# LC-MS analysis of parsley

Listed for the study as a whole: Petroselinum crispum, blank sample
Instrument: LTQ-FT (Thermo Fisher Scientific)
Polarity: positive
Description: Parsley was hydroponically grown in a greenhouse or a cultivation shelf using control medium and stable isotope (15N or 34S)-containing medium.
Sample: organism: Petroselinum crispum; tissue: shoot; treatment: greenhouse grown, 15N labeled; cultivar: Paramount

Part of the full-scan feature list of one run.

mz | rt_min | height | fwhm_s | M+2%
321.0816 | 34.91 | 4.5e4 | 16 | -
464.1674 | 34.91 | 3.9e4 | 26 | -
677.1774 | 34.91 | 2.3e4 | 18 | -
485.1058 | 34.94 | 8.4e4 | 22 | -
506.1870 | 34.94 | 6.7e4 | 24 | -
832.3449 | 34.94 | 4.1e4 | 20 | -
785.2353 | 34.94 | 3.8e4 | 18 | -
447.1497 | 34.94 | 3.4e4 | 22 | -
900.3716 | 34.98 | 3.2e4 | 16 | -
321.0817 | 35.01 | 4.3e4 | 8 | -
485.2383 | 35.01 | 3.6e4 | 14 | -
946.2046 | 35.01 | 3.3e4 | 10 | -
546.0670 | 35.01 | 2.7e4 | 10 | -
526.2213 | 35.05 | 3.0e4 | 19 | -
650.0256 | 35.05 | 2.8e4 | 25 | -
610.3283 | 35.05 | 2.6e4 | 17 | -
627.1560 | 35.05 | 2.3e4 | 14 | -
812.3551 | 35.08 | 8.3e4 | 11 | -
394.2435 | 35.08 | 4.3e4 | 13 | -
507.2073 | 35.11 | 4.3e4 | 17 | -
704.2974 | 35.11 | 3.4e4 | 15 | -
331.1751 | 35.11 | 2.8e4 | 15 | -
803.2242 | 35.15 | 9.2e4 | 13 | 9
433.1704 | 35.15 | 7.9e4 | 21 | -
714.3907 | 35.15 | 7.3e4 | 13 | -
661.3431 | 35.15 | 5.6e4 | 11 | -
679.3538 | 35.15 | 4.7e4 | 11 | -
387.1414 | 35.15 | 3.6e4 | 15 | -
581.6041 | 35.15 | 2.2e4 | 33 | -
483.2074 | 35.19 | 4.4e4 | 19 | -
436.1813 | 35.23 | 3.2e4 | 17 | -
522.2182 | 35.23 | 3.0e4 | 23 | -
364.1601 | 35.23 | 2.2e4 | 15 | -
533.2803 | 35.26 | 7.9e4 | 15 | 4
512.2700 | 35.26 | 4.8e4 | 13 | -
415.1598 | 35.26 | 4.3e4 | 21 | -
495.2435 | 35.26 | 2.4e4 | 13 | -
342.2120 | 35.29 | 9.3e4 | 8 | -
331.1023 | 35.29 | 2.6e4 | 19 | -
581.5852 | 35.33 | 2.4e4 | 14 | -
335.1101 | 35.36 | 8.8e4 | 18 | 8
297.1543 | 35.39 | 5.6e4 | 22 | -
698.2503 | 35.39 | 2.4e4 | 31 | -
526.1984 | 35.39 | 2.2e4 | 21 | -
650.0096 | 35.39 | 2.2e4 | 6 | -
342.2121 | 35.43 | 1.0e5 | 12 | -
388.2175 | 35.43 | 3.4e4 | 18 | -
485.2592 | 35.43 | 2.7e4 | 16 | -
357.1596 | 35.50 | 5.4e4 | 18 | -
342.1756 | 35.50 | 2.5e4 | 6 | -
527.2100 | 35.53 | 7.0e4 | 14 | 6
534.3119 | 35.53 | 3.6e4 | 14 | -
526.2122 | 35.53 | 2.8e4 | 24 | -
650.0214 | 35.53 | 2.6e4 | 27 | -
613.9088 | 35.56 | 2.5e4 | 18 | -
353.1957 | 35.60 | 7.5e4 | 10 | -
618.2027 | 35.60 | 4.4e4 | 22 | -
650.0005 | 35.60 | 2.8e4 | 12 | -
531.2071 | 35.60 | 2.5e4 | 18 | -
183.0861 | 35.60 | 2.3e4 | 45 | -
406.2435 | 35.63 | 1.1e5 | 16 | -
493.2421 | 35.63 | 2.6e4 | 14 | -
439.1994 | 35.63 | 2.5e4 | 12 | -
497.2025 | 35.66 | 9.3e4 | 16 | -
492.2370 | 35.66 | 4.2e4 | 14 | -
581.5829 | 35.66 | 3.1e4 | 24 | -
526.1965 | 35.66 | 2.7e4 | 18 | -
650.0098 | 35.66 | 2.6e4 | 16 | -
265.0918 | 35.70 | 3.3e4 | 27 | -
591.2440 | 35.70 | 2.2e4 | 10 | -
649.2915 | 35.73 | 6.1e4 | 14 | -
325.1492 | 35.73 | 5.2e4 | 18 | -
642.2604 | 35.73 | 3.7e4 | 18 | -
736.2296 | 35.73 | 3.3e4 | 18 | 13
443.1711 | 35.73 | 2.7e4 | 22 | -
666.3182 | 35.73 | 2.5e4 | 14 | -
624.3438 | 35.73 | 2.5e4 | 12 | -
542.2443 | 35.80 | 3.5e4 | 21 | -
183.0862 | 35.80 | 2.5e4 | 25 | -
567.2235 | 35.84 | 2.3e4 | 25 | -
454.2281 | 35.87 | 4.3e4 | 17 | -
536.1972 | 35.87 | 2.8e4 | 21 | -
436.1449 | 35.91 | 4.4e4 | 27 | -
485.2591 | 35.91 | 3.2e4 | 15 | -
854.2561 | 35.91 | 2.6e4 | 25 | -
387.0919 | 35.91 | 2.2e4 | 21 | -
580.1872 | 35.98 | 4.8e4 | 22 | -
382.1707 | 35.98 | 2.5e4 | 27 | -
444.2074 | 36.01 | 7.3e4 | 22 | -
558.2391 | 36.01 | 2.8e4 | 17 | -
581.6223 | 36.01 | 2.2e4 | 10 | -
467.1546 | 36.05 | 4.0e4 | 27 | -
443.1395 | 36.15 | 7.1e4 | 18 | -
524.2340 | 36.15 | 3.1e4 | 38 | -
363.1202 | 36.15 | 2.5e4 | 14 | -
476.1762 | 36.18 | 7.6e4 | 20 | -
367.1316 | 36.18 | 2.6e4 | 22 | -
183.0862 | 36.18 | 2.5e4 | 36 | -
803.2239 | 36.18 | 2.3e4 | 12 | -
963.2763 | 36.21 | 3.9e4 | 12 | 12
439.2174 | 36.21 | 3.4e4 | 16 | -
456.2437 | 36.21 | 2.4e4 | 14 | -
399.1649 | 36.24 | 7.5e4 | 16 | -
434.2020 | 36.24 | 6.5e4 | 18 | -
581.6073 | 36.28 | 3.4e4 | 21 | -
526.2179 | 36.28 | 3.3e4 | 31 | -
650.0286 | 36.28 | 3.1e4 | 23 | -
613.9166 | 36.28 | 2.6e4 | 19 | -
736.6952 | 36.28 | 2.2e4 | 48 | -
418.2649 | 36.31 | 1.1e5 | 15 | -
480.4600 | 36.31 | 2.3e4 | 46 | -
312.1653 | 36.34 | 8.0e4 | 19 | -
295.1024 | 36.34 | 3.7e4 | 13 | -
581.5968 | 36.34 | 3.2e4 | 21 | -
526.2067 | 36.34 | 3.2e4 | 19 | -
439.1942 | 36.34 | 3.0e4 | 14 | -
613.9021 | 36.34 | 2.6e4 | 10 | -
476.2463 | 36.34 | 2.3e4 | 13 | -
690.6355 | 36.34 | 2.3e4 | 8 | -
692.3342 | 36.37 | 6.9e4 | 13 | -
481.2256 | 36.37 | 4.4e4 | 17 | -
419.1316 | 36.37 | 4.0e4 | 17 | -
507.2073 | 36.37 | 3.4e4 | 25 | -
401.2382 | 36.37 | 2.4e4 | 15 | -
577.3072 | 36.40 | 5.1e4 | 13 | -
497.1894 | 36.40 | 3.8e4 | 15 | -
622.3650 | 36.40 | 3.5e4 | 15 | -
621.3381 | 36.40 | 3.4e4 | 13 | -
690.6552 | 36.40 | 2.2e4 | 54 | -
615.2629 | 36.44 | 5.7e4 | 15 | -
543.2702 | 36.44 | 4.4e4 | 13 | -
496.2391 | 36.47 | 5.3e4 | 23 | -
502.2498 | 36.47 | 4.8e4 | 17 | -
381.1756 | 36.47 | 2.4e4 | 10 | -
650.0378 | 36.49 | 2.6e4 | 11 | -
485.2595 | 36.53 | 2.8e4 | 30 | -
581.6207 | 36.53 | 2.6e4 | 15 | -
372.2591 | 36.56 | 1.2e5 | 15 | -
523.2023 | 36.62 | 5.8e4 | 17 | -
526.2097 | 36.62 | 2.5e4 | 24 | -
489.2016 | 36.62 | 2.4e4 | 13 | -
183.0863 | 36.68 | 2.5e4 | 13 | -
804.3290 | 36.75 | 6.5e4 | 14 | -
476.1764 | 36.75 | 6.3e4 | 21 | -
526.2498 | 36.75 | 4.9e4 | 18 | -
802.2770 | 36.75 | 3.5e4 | 18 | -
389.2171 | 36.75 | 2.4e4 | 14 | -
707.2766 | 36.78 | 3.2e4 | 12 | -
650.0532 | 36.78 | 3.0e4 | 12 | -
581.6242 | 36.78 | 2.8e4 | 21 | -
613.9422 | 36.78 | 2.8e4 | 6 | -
541.2290 | 36.82 | 5.4e4 | 14 | -
724.3029 | 36.82 | 3.0e4 | 29 | -
521.2597 | 36.82 | 2.6e4 | 16 | -
501.2365 | 36.85 | 8.6e4 | 14 | -
483.2259 | 36.85 | 4.9e4 | 12 | -
327.1074 | 36.85 | 4.6e4 | 22 | -
474.2182 | 36.85 | 2.4e4 | 20 | -
432.2439 | 36.85 | 2.4e4 | 12 | -
418.2284 | 36.85 | 2.2e4 | 20 | -
979.3086 | 36.88 | 1.1e5 | 16 | 22
571.2367 | 36.88 | 3.6e4 | 16 | -
653.2075 | 36.88 | 2.3e4 | 18 | -
386.1446 | 36.92 | 9.6e4 | 22 | -
788.2980 | 36.92 | 3.5e4 | 16 | -
372.1653 | 36.92 | 3.3e4 | 20 | -
581.5943 | 36.92 | 3.2e4 | 10 | -
650.0132 | 36.92 | 2.9e4 | 16 | -
526.2050 | 36.92 | 2.8e4 | 12 | -
183.0860 | 36.92 | 2.8e4 | 46 | -
815.2609 | 36.92 | 2.8e4 | 14 | -
578.3387 | 36.92 | 2.3e4 | 14 | -
608.3126 | 36.92 | 2.3e4 | 14 | -
502.2497 | 36.95 | 7.6e4 | 20 | -
489.1604 | 36.95 | 7.0e4 | 18 | 70
345.1309 | 36.95 | 3.1e4 | 24 | -
344.1277 | 36.95 | 2.7e4 | 18 | -
526.1937 | 36.95 | 2.4e4 | 8 | -
641.2257 | 36.95 | 2.3e4 | 10 | -
365.0633 | 36.98 | 1.0e5 | 26 | -
828.3503 | 36.98 | 2.8e4 | 16 | -
581.5881 | 36.98 | 2.2e4 | 12 | -
487.1975 | 37.02 | 4.8e4 | 18 | -
581.6127 | 37.05 | 3.6e4 | 12 | -
526.2225 | 37.05 | 3.3e4 | 8 | -
613.9236 | 37.05 | 2.7e4 | 12 | -
371.2065 | 37.05 | 2.5e4 | 16 | -
631.1985 | 37.05 | 2.4e4 | 12 | -
480.4657 | 37.05 | 2.4e4 | 14 | -
736.7005 | 37.05 | 2.3e4 | 34 | -
477.1818 | 37.08 | 2.7e4 | 22 | -
363.1624 | 37.08 | 2.6e4 | 20 | -
684.3442 | 37.08 | 2.4e4 | 14 | -
341.1806 | 37.12 | 1.2e5 | 10 | -
506.2131 | 37.15 | 1.0e5 | 12 | -
1281.3365 | 37.18 | 6.7e4 | 12 | 33
773.2139 | 37.21 | 3.3e4 | 20 | -
859.2143 | 37.25 | 5.6e4 | 12 | -
849.3519 | 37.25 | 4.5e4 | 14 | -
650.0360 | 37.25 | 2.5e4 | 14 | -
516.2288 | 37.25 | 2.3e4 | 14 | -
727.2082 | 37.28 | 2.9e4 | 14 | -
439.2174 | 37.28 | 2.4e4 | 16 | -
498.2546 | 37.31 | 2.9e4 | 12 | -
536.1976 | 37.31 | 2.6e4 | 34 | -
409.1555 | 37.31 | 2.3e4 | 22 | -
481.2283 | 37.35 | 2.6e4 | 12 | -
465.2333 | 37.38 | 2.5e4 | 18 | -
581.6021 | 37.38 | 2.5e4 | 14 | -
1381.3689 | 37.42 | 2.3e4 | 12 | -
659.2892 | 37.45 | 8.1e4 | 14 | -
452.2128 | 37.45 | 4.1e4 | 22 | -
621.3330 | 37.45 | 3.4e4 | 14 | -
550.2134 | 37.48 | 7.9e4 | 18 | -
533.1868 | 37.48 | 6.8e4 | 18 | -
1189.3263 | 37.48 | 4.4e4 | 12 | 26
183.0862 | 37.48 | 3.0e4 | 44 | -
666.3912 | 37.48 | 2.7e4 | 12 | -
471.1265 | 37.52 | 3.9e4 | 24 | -
613.9375 | 37.52 | 2.9e4 | 41 | -
478.2282 | 37.52 | 2.4e4 | 16 | -
433.1705 | 37.55 | 1.2e5 | 22 | -
650.0499 | 37.55 | 2.9e4 | 40 | -
485.1904 | 37.55 | 2.4e4 | 14 | -
519.2602 | 37.55 | 2.2e4 | 12 | -
757.1980 | 37.58 | 3.8e4 | 14 | -
483.2204 | 37.58 | 3.1e4 | 14 | -
444.1865 | 37.62 | 4.5e4 | 14 | -
355.1024 | 37.62 | 3.2e4 | 22 | -
445.2644 | 37.62 | 2.6e4 | 14 | -
912.4088 | 37.62 | 2.6e4 | 18 | -
415.1598 | 37.62 | 2.2e4 | 22 | -
697.1618 | 37.65 | 8.0e4 | 16 | -
581.6311 | 37.69 | 3.0e4 | 18 | -
690.6788 | 37.69 | 2.4e4 | 55 | -
736.7234 | 37.69 | 2.3e4 | 34 | -
503.2489 | 37.72 | 6.4e4 | 14 | -
545.1717 | 37.72 | 6.3e4 | 14 | -
371.2066 | 37.72 | 5.0e4 | 14 | -
343.1749 | 37.72 | 3.9e4 | 8 | -
439.2174 | 37.72 | 3.6e4 | 16 | -
370.2072 | 37.72 | 2.8e4 | 19 | 40
283.1540 | 37.72 | 2.8e4 | 26 | -
525.2521 | 37.72 | 2.7e4 | 15 | -
445.2070 | 37.72 | 2.6e4 | 37 | -
341.2170 | 37.75 | 8.7e4 | 12 | -
327.2013 | 37.75 | 2.2e4 | 17 | -
344.2279 | 37.78 | 8.6e4 | 15 | -
684.3440 | 37.78 | 3.4e4 | 12 | -
942.4553 | 37.78 | 2.7e4 | 19 | -
501.1736 | 37.78 | 2.6e4 | 35 | -
541.2138 | 37.78 | 2.5e4 | 14 | -
365.1571 | 37.78 | 2.2e4 | 13 | -
526.2415 | 37.84 | 2.3e4 | 10 | -
650.0609 | 37.84 | 2.3e4 | 21 | -
485.2229 | 37.88 | 2.4e4 | 17 | -
389.2171 | 37.91 | 8.4e4 | 17 | -
608.3312 | 37.91 | 7.2e4 | 11 | -
545.2629 | 37.91 | 3.6e4 | 13 | -
454.2284 | 37.91 | 3.2e4 | 17 | -
736.7121 | 37.91 | 2.2e4 | 17 | -
527.2522 | 37.94 | 5.6e4 | 13 | -
882.3973 | 37.94 | 4.9e4 | 17 | -
521.2597 | 37.94 | 3.8e4 | 17 | -
580.2856 | 37.94 | 3.0e4 | 13 | -
480.4680 | 37.94 | 2.6e4 | 23 | -
801.2246 | 37.97 | 1.0e5 | 11 | 13
581.6088 | 37.97 | 4.0e4 | 23 | -
650.0282 | 37.97 | 2.7e4 | 8 | -
526.2168 | 37.97 | 2.6e4 | 13 | -
940.4396 | 38.00 | 1.0e5 | 17 | 13
265.0917 | 38.00 | 9.6e4 | 8 | -
209.1537 | 38.00 | 2.7e4 | 13 | -
1381.3012 | 38.00 | 2.5e4 | 45 | -
393.2096 | 38.00 | 2.2e4 | 17 | -
416.2855 | 38.03 | 1.1e5 | 15 | -
535.2025 | 38.03 | 8.1e4 | 15 | -
667.2452 | 38.03 | 6.2e4 | 12 | -
462.1972 | 38.03 | 5.2e4 | 19 | -
552.2289 | 38.03 | 4.7e4 | 10 | -
843.2694 | 38.03 | 4.4e4 | 15 | -
673.2709 | 38.03 | 4.0e4 | 12 | -
427.1447 | 38.03 | 3.9e4 | 12 | -
526.2337 | 38.03 | 3.5e4 | 45 | -
805.3133 | 38.03 | 3.0e4 | 13 | -
799.2877 | 38.03 | 2.3e4 | 12 | -
441.1158 | 38.07 | 9.8e4 | 17 | -
295.1023 | 38.07 | 5.3e4 | 17 | -
581.6125 | 38.07 | 4.4e4 | 16 | -
526.2248 | 38.07 | 4.2e4 | 27 | -
650.0380 | 38.07 | 4.1e4 | 35 | -
448.2179 | 38.07 | 4.0e4 | 17 | -
613.9273 | 38.07 | 3.2e4 | 19 | -
480.4614 | 38.07 | 2.9e4 | 16 | -
776.2981 | 38.07 | 2.9e4 | 13 | -
403.1600 | 38.07 | 2.8e4 | 17 | -
690.6642 | 38.07 | 2.7e4 | 23 | -
552.5316 | 38.07 | 2.7e4 | 34 | -
1381.2728 | 38.07 | 2.2e4 | 28 | -
736.7006 | 38.10 | 2.8e4 | 30 | -
483.2803 | 38.13 | 7.3e4 | 14 | -
434.2023 | 38.13 | 3.1e4 | 20 | -
492.2475 | 38.13 | 2.4e4 | 14 | -
877.3673 | 38.13 | 2.4e4 | 12 | -
374.1446 | 38.13 | 2.3e4 | 21 | -
884.4135 | 38.16 | 3.8e4 | 16 | -
581.5943 | 38.16 | 3.4e4 | 10 | -
615.2503 | 38.16 | 2.8e4 | 16 | -
613.9038 | 38.16 | 2.5e4 | 12 | -
615.2630 | 38.16 | 2.3e4 | 16 | -
717.2556 | 38.20 | 5.7e4 | 14 | -
531.2240 | 38.20 | 3.9e4 | 16 | -
333.1908 | 38.20 | 3.2e4 | 24 | -
831.2011 | 38.20 | 3.0e4 | 12 | -
1053.2684 | 38.23 | 3.5e4 | 10 | -
526.2368 | 38.23 | 3.3e4 | 22 | -
183.0864 | 38.23 | 2.7e4 | 26 | -
1393.3195 | 38.23 | 2.4e4 | 10 | -
465.2333 | 38.26 | 5.7e4 | 24 | -
315.1027 | 38.26 | 5.1e4 | 16 | -
821.3396 | 38.26 | 4.8e4 | 12 | -
518.2447 | 38.26 | 3.5e4 | 16 | -
354.1759 | 38.26 | 3.2e4 | 20 | -
425.1737 | 38.26 | 2.3e4 | 18 | -
480.4757 | 38.26 | 2.2e4 | 12 | -
875.3511 | 38.30 | 3.6e4 | 10 | -
797.3399 | 38.30 | 3.5e4 | 10 | -
447.2226 | 38.33 | 6.4e4 | 16 | -
315.1803 | 38.33 | 3.6e4 | 16 | -
526.2447 | 38.33 | 2.5e4 | 16 | -
573.2758 | 38.37 | 2.7e4 | 12 | -
650.0588 | 38.37 | 2.6e4 | 10 | -
881.4590 | 38.37 | 2.5e4 | 10 | -
581.6243 | 38.37 | 2.2e4 | 12 | -
309.1908 | 38.40 | 1.1e5 | 12 | -
578.2479 | 38.40 | 5.4e4 | 14 | -
627.1926 | 38.40 | 4.0e4 | 16 | -
425.0926 | 38.40 | 3.3e4 | 22 | -
644.2189 | 38.40 | 2.3e4 | 16 | -
478.1921 | 38.43 | 9.6e4 | 16 | -
528.1925 | 38.43 | 4.7e4 | 20 | -
454.2284 | 38.43 | 4.4e4 | 16 | -
703.3156 | 38.43 | 3.3e4 | 12 | -
611.1609 | 38.47 | 4.3e4 | 14 | -
673.2839 | 38.47 | 2.4e4 | 12 | -
358.2255 | 38.50 | 7.1e4 | 8 | -
510.2183 | 38.50 | 2.9e4 | 12 | -
526.2497 | 38.50 | 2.5e4 | 22 | -
581.5909 | 38.53 | 3.1e4 | 16 | -
526.2033 | 38.53 | 2.9e4 | 18 | -
456.2076 | 38.53 | 2.8e4 | 16 | -
650.0108 | 38.53 | 2.5e4 | 12 | -
613.8999 | 38.53 | 2.4e4 | 16 | -
581.5987 | 38.56 | 3.0e4 | 16 | -
526.2100 | 38.56 | 3.0e4 | 8 | -
183.0864 | 38.56 | 2.8e4 | 22 | -
650.0189 | 38.56 | 2.5e4 | 16 | -
613.9087 | 38.56 | 2.4e4 | 16 | -
561.2181 | 38.59 | 3.0e4 | 26 | -
295.1572 | 38.63 | 8.2e4 | 16 | 5
351.1237 | 38.63 | 3.1e4 | 12 | -
1453.3396 | 38.69 | 6.9e4 | 12 | 30
348.2018 | 38.69 | 5.4e4 | 49 | -
563.2866 | 38.69 | 2.6e4 | 12 | -
480.4585 | 38.69 | 2.4e4 | 8 | -
417.1758 | 38.73 | 4.1e4 | 18 | -
427.1237 | 38.73 | 3.1e4 | 24 | -
1247.3683 | 38.73 | 2.4e4 | 14 | 38
526.2261 | 38.76 | 3.4e4 | 27 | -
650.0420 | 38.76 | 3.1e4 | 16 | -
613.9282 | 38.76 | 2.8e4 | 27 | -
552.5349 | 38.76 | 2.2e4 | 35 | -
341.1384 | 38.76 | 2.2e4 | 16 | -
736.7117 | 38.76 | 2.2e4 | 21 | -
475.1662 | 38.80 | 3.0e4 | 14 | -
581.6347 | 38.80 | 2.4e4 | 10 | -
526.2336 | 38.83 | 2.6e4 | 14 | -
554.2446 | 38.83 | 2.4e4 | 20 | -
449.2382 | 38.83 | 2.2e4 | 8 | -
309.1908 | 38.86 | 7.1e4 | 11 | -
484.2755 | 38.86 | 6.9e4 | 13 | -
209.1537 | 38.86 | 4.2e4 | 13 | -
741.2032 | 38.86 | 3.8e4 | 11 | -
581.6189 | 38.86 | 3.7e4 | 16 | -
209.1528 | 38.86 | 2.5e4 | 17 | -
645.2555 | 38.89 | 1.1e5 | 13 | 10
652.3574 | 38.89 | 4.7e4 | 11 | -
571.2787 | 38.89 | 3.1e4 | 13 | -
404.1554 | 38.89 | 3.1e4 | 17 | -
183.0861 | 38.89 | 2.5e4 | 21 | -
589.2891 | 38.89 | 2.3e4 | 11 | -
404.2281 | 38.92 | 4.4e4 | 15 | 26
581.6083 | 38.92 | 3.4e4 | 13 | -
829.2040 | 38.92 | 2.9e4 | 13 | -
650.0286 | 38.92 | 2.9e4 | 11 | -
613.9168 | 38.92 | 2.3e4 | 19 | -
385.2433 | 38.95 | 6.6e4 | 13 | -
547.2966 | 38.95 | 5.5e4 | 13 | -
549.1244 | 38.95 | 3.8e4 | 15 | -
757.2196 | 38.95 | 2.7e4 | 13 | -
